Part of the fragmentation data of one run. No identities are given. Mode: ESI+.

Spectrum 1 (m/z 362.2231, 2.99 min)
-----
#1 {89.0582, 100}
#2 {133.0849, 83}
#3 {177.1127, 48}
#4 {155.0982, 34}
#5 {199.1257, 24}
#6 {80.0539, 23}
#7 {102.0681, 21}
#8 {124.0806, 17}
#9 {139.1110, 14}
#10 {221.1375, 14}
#11 {134.0857, 11}
#12 {157.1191, 10}
#13 {205.0136, 10}
#14 {193.1238, 9}
-----

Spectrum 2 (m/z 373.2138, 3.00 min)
-----
#1 {89.0583, 100}
#2 {166.0891, 78}
#3 {188.1012, 46}
#4 {133.0864, 45}
#5 {371.2361, 24}
#6 {141.0939, 18}
#7 {211.1664, 17}
#8 {276.1559, 17}
#9 {144.0737, 16}
#10 {210.1171, 16}
#11 {253.0829, 16}
#12 {221.1362, 15}
#13 {337.1200, 14}
#14 {205.0920, 13}
-----

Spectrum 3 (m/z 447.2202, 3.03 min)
-----
#1 {447.2184, 100}
#2 {89.0570, 15}
#3 {445.2329, 8}
#4 {385.2147, 6}
#5 {401.2227, 6}
#6 {133.0898, 6}
#7 {445.1831, 6}
#8 {175.0991, 6}
#9 {283.1718, 6}
#10 {157.0804, 5}
#11 {239.1493, 5}
#12 {429.2105, 5}
#13 {153.0906, 5}
#14 {265.0939, 5}
-----

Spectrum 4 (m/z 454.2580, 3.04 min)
-----
#1 {89.0584, 100}
#2 {133.0861, 83}
#3 {177.1110, 37}
#4 {393.2129, 25}
#5 {437.2383, 18}
#6 {166.0891, 18}
#7 {349.1873, 18}
#8 {87.0424, 15}
#9 {101.0599, 14}
#10 {181.0936, 13}
#11 {225.1236, 13}
#12 {144.0775, 12}
#13 {449.2422, 11}
#14 {291.1601, 11}
-----

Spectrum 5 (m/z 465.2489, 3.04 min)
-----
#1 {465.2483, 100}
#2 {462.2431, 23}
#3 {462.7424, 17}
#4 {454.2595, 7}
#5 {454.7623, 5}
#6 {89.0579, 5}
#7 {463.2445, 5}
#8 {133.0856, 4}
#9 {393.2058, 4}
#10 {449.2317, 3}
#11 {437.2402, 3}
#12 {349.1836, 2}
#13 {305.1543, 2}
#14 {99.0444, 2}
-----

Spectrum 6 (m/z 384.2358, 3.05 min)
-----
#1 {133.0840, 100}
#2 {89.0584, 71}
#3 {177.1127, 39}
#4 {221.1343, 19}
#5 {199.1263, 17}
#6 {168.1079, 16}
#7 {80.0532, 16}
#8 {124.0791, 12}
#9 {102.0643, 11}
#10 {155.1012, 11}
#11 {139.0476, 7}
#12 {382.2277, 7}
#13 {265.1619, 7}
#14 {382.1960, 7}
-----

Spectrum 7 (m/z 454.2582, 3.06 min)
-----
#1 {89.0585, 100}
#2 {133.0846, 82}
#3 {177.1134, 51}
#4 {437.2337, 46}
#5 {393.2069, 30}
#6 {449.2373, 28}
#7 {451.2758, 20}
#8 {452.2534, 20}
#9 {87.0412, 19}
#10 {349.1800, 18}
#11 {247.0819, 16}
#12 {281.1387, 16}
#13 {443.2672, 16}
#14 {166.0924, 14}
-----

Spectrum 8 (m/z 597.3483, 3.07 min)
-----
#1 {597.3451, 100}
#2 {248.0392, 4}
#3 {401.1255, 3}
#4 {424.1707, 3}
#5 {145.0849, 3}
#6 {299.0881, 3}
#7 {432.1711, 3}
#8 {367.2089, 3}
#9 {199.0679, 3}
#10 {267.9360, 3}
#11 {313.1012, 3}
#12 {440.1158, 3}
#13 {481.2959, 3}
#14 {133.0316, 3}
-----

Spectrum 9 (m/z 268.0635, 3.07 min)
-----
#1 {245.0476, 100}
#2 {227.0364, 36}
#3 {246.0572, 17}
#4 {243.0291, 16}
#5 {263.0568, 15}
#6 {99.0483, 13}
#7 {215.0381, 11}
#8 {180.0192, 8}
#9 {101.0565, 8}
#10 {179.0140, 8}
#11 {225.0291, 8}
#12 {265.0515, 8}
#13 {228.0418, 8}
#14 {149.0591, 8}
-----

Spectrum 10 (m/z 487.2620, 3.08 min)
-----
#1 {487.2622, 100}
#2 {484.2542, 33}
#3 {484.7551, 26}
#4 {485.2597, 13}
#5 {89.0584, 11}
#6 {476.2687, 8}
#7 {476.7715, 6}
#8 {291.1615, 4}
#9 {133.0842, 4}
#10 {393.2034, 4}
#11 {449.2286, 3}
#12 {405.2075, 3}
#13 {177.1111, 2}
#14 {238.1261, 2}
-----

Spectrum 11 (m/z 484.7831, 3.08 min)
-----
#1 {133.0860, 100}
#2 {476.2726, 93}
#3 {89.0583, 58}
#4 {476.7711, 57}
#5 {177.1099, 53}
#6 {465.2806, 42}
#7 {483.2026, 34}
#8 {473.7974, 33}
#9 {349.1906, 33}
#10 {483.2466, 28}
#11 {437.2285, 26}
#12 {462.2386, 26}
#13 {481.2606, 24}
#14 {308.1654, 24}
-----

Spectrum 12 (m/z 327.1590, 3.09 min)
-----
#1 {137.0594, 100}
#2 {327.1619, 68}
#3 {295.1343, 64}
#4 {163.0760, 62}
#5 {325.1994, 48}
#6 {133.0647, 26}
#7 {151.0773, 11}
#8 {181.0494, 10}
#9 {296.1312, 9}
#10 {164.0756, 9}
#11 {122.0364, 8}
#12 {138.0642, 7}
#13 {131.0491, 7}
#14 {291.1917, 7}
-----

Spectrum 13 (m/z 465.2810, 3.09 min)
-----
#1 {133.0843, 100}
#2 {89.0593, 90}
#3 {177.1114, 47}
#4 {221.1372, 26}
#5 {101.0586, 26}
#6 {189.1126, 16}
#7 {265.1632, 15}
#8 {181.0486, 15}
#9 {327.2094, 15}
#10 {283.1741, 14}
#11 {415.2506, 14}
#12 {155.0994, 11}
#13 {463.2246, 11}
#14 {137.0619, 10}
-----

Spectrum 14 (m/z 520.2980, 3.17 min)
-----
#1 {89.0584, 100}
#2 {133.0848, 99}
#3 {177.1104, 48}
#4 {520.2910, 44}
#5 {481.2532, 34}
#6 {437.2298, 21}
#7 {210.1147, 20}
#8 {349.1833, 18}
#9 {87.0408, 17}
#10 {509.3097, 16}
#11 {357.2009, 16}
#12 {90.0618, 16}
#13 {283.1818, 15}
#14 {194.1028, 15}
-----

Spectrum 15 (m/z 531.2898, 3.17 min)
-----
#1 {531.2879, 100}
#2 {528.2815, 30}
#3 {528.7814, 11}
#4 {520.7961, 7}
#5 {529.2779, 7}
#6 {89.0589, 7}
#7 {520.3010, 6}
#8 {133.0870, 5}
#9 {299.0553, 4}
#10 {349.1812, 4}
#11 {521.2996, 3}
#12 {506.2629, 3}
#13 {283.0950, 3}
#14 {437.2337, 3}
-----

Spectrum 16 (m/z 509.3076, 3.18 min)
-----
#1 {133.0849, 100}
#2 {89.0585, 78}
#3 {177.1115, 44}
#4 {181.0519, 32}
#5 {221.1364, 22}
#6 {87.0432, 20}
#7 {267.1217, 17}
#8 {239.1514, 14}
#9 {507.2644, 12}
#10 {506.2668, 11}
#11 {199.0566, 11}
#12 {301.0965, 10}
#13 {343.1040, 10}
#14 {459.2717, 10}
-----

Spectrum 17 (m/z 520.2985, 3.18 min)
-----
#1 {89.0581, 100}
#2 {133.0866, 90}
#3 {177.1121, 58}
#4 {520.2987, 25}
#5 {481.2581, 25}
#6 {247.1316, 20}
#7 {87.0438, 20}
#8 {518.2628, 20}
#9 {194.1054, 19}
#10 {305.1505, 19}
#11 {134.0898, 18}
#12 {449.2336, 18}
#13 {145.0825, 17}
#14 {393.2163, 17}
-----

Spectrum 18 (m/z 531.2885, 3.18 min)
-----
#1 {531.2883, 100}
#2 {528.2820, 23}
#3 {528.7822, 13}
#4 {89.0586, 10}
#5 {520.3035, 8}
#6 {529.2887, 8}
#7 {520.7998, 5}
#8 {513.2859, 5}
#9 {275.1515, 5}
#10 {233.0744, 3}
#11 {305.1318, 3}
#12 {133.0872, 3}
#13 {299.0534, 3}
#14 {521.3064, 3}
-----

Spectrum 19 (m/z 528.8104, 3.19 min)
-----
#1 {181.0485, 100}
#2 {520.2992, 68}
#3 {520.7991, 55}
#4 {527.2368, 48}
#5 {133.0857, 42}
#6 {185.0772, 37}
#7 {299.1432, 34}
#8 {89.0606, 28}
#9 {335.1875, 28}
#10 {283.0900, 26}
#11 {182.0530, 25}
#12 {509.2995, 25}
#13 {437.2407, 24}
#14 {493.2616, 24}
-----

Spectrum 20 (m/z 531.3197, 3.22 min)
-----
#1 {133.0850, 100}
#2 {89.0585, 82}
#3 {177.1123, 66}
#4 {101.0576, 37}
#5 {221.1396, 18}
#6 {531.3219, 18}
#7 {239.1476, 16}
#8 {415.2474, 13}
#9 {529.2189, 13}
#10 {528.7864, 12}
#11 {134.0888, 12}
#12 {87.0460, 11}
#13 {155.1014, 11}
#14 {327.2025, 11}
-----

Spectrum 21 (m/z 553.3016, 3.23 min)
-----
#1 {553.3041, 100}
#2 {550.2935, 22}
#3 {551.3013, 13}
#4 {550.7923, 12}
#5 {542.3083, 12}
#6 {133.0845, 9}
#7 {543.3159, 9}
#8 {89.0587, 8}
#9 {181.0486, 8}
#10 {550.8246, 8}
#11 {542.8060, 5}
#12 {525.2889, 5}
#13 {535.2819, 4}
#14 {257.0627, 4}
-----

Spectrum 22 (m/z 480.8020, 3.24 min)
-----
#1 {89.0572, 100}
#2 {133.0841, 50}
#3 {177.1115, 41}
#4 {166.0888, 41}
#5 {188.1069, 37}
#6 {479.2292, 27}
#7 {210.1208, 25}
#8 {199.1216, 21}
#9 {232.1301, 19}
#10 {221.1358, 18}
#11 {478.2978, 17}
#12 {478.2558, 16}
#13 {254.1434, 15}
#14 {479.1830, 15}
-----

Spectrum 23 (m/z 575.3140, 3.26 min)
-----
#1 {575.3167, 100}
#2 {572.3092, 22}
#3 {572.8142, 22}
#4 {564.8304, 8}
#5 {564.3180, 6}
#6 {573.3036, 5}
#7 {573.8137, 4}
#8 {133.0845, 4}
#9 {89.0603, 4}
#10 {393.2097, 3}
#11 {565.3217, 3}
#12 {351.2104, 3}
#13 {482.2660, 3}
#14 {489.2756, 3}
-----

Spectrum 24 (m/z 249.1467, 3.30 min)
-----
#1 {249.1451, 100}
#2 {233.1587, 8}
#3 {230.1194, 5}
#4 {216.0849, 5}
#5 {112.0256, 5}
#6 {159.9310, 5}
#7 {188.9883, 5}
#8 {180.1084, 4}
#9 {191.0765, 4}
#10 {228.1069, 4}
#11 {230.0873, 4}
#12 {208.9523, 4}
#13 {209.0310, 4}
#14 {216.0535, 4}
-----

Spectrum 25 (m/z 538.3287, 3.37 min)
-----
#1 {133.0843, 100}
#2 {177.1120, 100}
#3 {89.0570, 76}
#4 {535.2827, 46}
#5 {538.3248, 45}
#6 {199.1262, 35}
#7 {221.1343, 33}
#8 {297.0437, 32}
#9 {536.2619, 31}
#10 {536.2339, 25}
#11 {124.0779, 23}
#12 {155.0982, 21}
#13 {167.0757, 20}
#14 {311.0944, 20}
-----

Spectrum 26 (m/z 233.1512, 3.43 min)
-----
#1 {233.1532, 100}
#2 {179.0801, 7}
#3 {135.0460, 7}
#4 {218.0738, 6}
#5 {188.1304, 6}
#6 {191.1205, 5}
#7 {223.0612, 5}
#8 {188.1031, 5}
#9 {189.0546, 5}
#10 {158.9556, 4}
#11 {201.0972, 4}
#12 {222.0566, 4}
#13 {107.0489, 4}
#14 {122.0950, 4}
-----

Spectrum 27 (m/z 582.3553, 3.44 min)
-----
#1 {177.1151, 100}
#2 {133.0849, 93}
#3 {89.0596, 65}
#4 {199.1234, 56}
#5 {579.3162, 53}
#6 {102.0662, 50}
#7 {221.1402, 49}
#8 {124.0795, 49}
#9 {80.0536, 37}
#10 {580.3063, 34}
#11 {265.1627, 34}
#12 {167.0708, 32}
#13 {87.0429, 23}
#14 {579.2449, 21}
-----

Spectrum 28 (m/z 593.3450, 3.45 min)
-----
#1 {307.1703, 100}
#2 {283.1687, 54}
#3 {89.0597, 53}
#4 {133.0848, 37}
#5 {349.1835, 30}
#6 {373.1866, 30}
#7 {188.1048, 26}
#8 {276.1559, 25}
#9 {308.1737, 25}
#10 {107.0523, 24}
#11 {591.2953, 24}
#12 {133.0485, 23}
#13 {175.1048, 18}
#14 {319.1685, 17}
-----

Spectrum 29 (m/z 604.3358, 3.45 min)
-----
#1 {604.3356, 100}
#2 {602.3647, 16}
#3 {133.0880, 14}
#4 {601.8475, 10}
#5 {601.3411, 10}
#6 {221.1348, 9}
#7 {601.2797, 7}
#8 {211.1747, 6}
#9 {188.1046, 6}
#10 {593.3376, 6}
#11 {233.0778, 6}
#12 {292.1541, 6}
#13 {367.1143, 6}
#14 {441.1466, 6}
-----

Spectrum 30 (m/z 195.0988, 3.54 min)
-----
#1 {195.1005, 100}
#2 {135.0450, 14}
#3 {163.0400, 11}
#4 {136.0446, 10}
#5 {90.9494, 9}
#6 {116.9664, 8}
#7 {179.1311, 7}
#8 {151.1156, 7}
#9 {121.0667, 7}
#10 {133.0714, 7}
#11 {148.0457, 7}
#12 {143.0271, 6}
#13 {164.9880, 6}
#14 {167.0019, 6}
-----
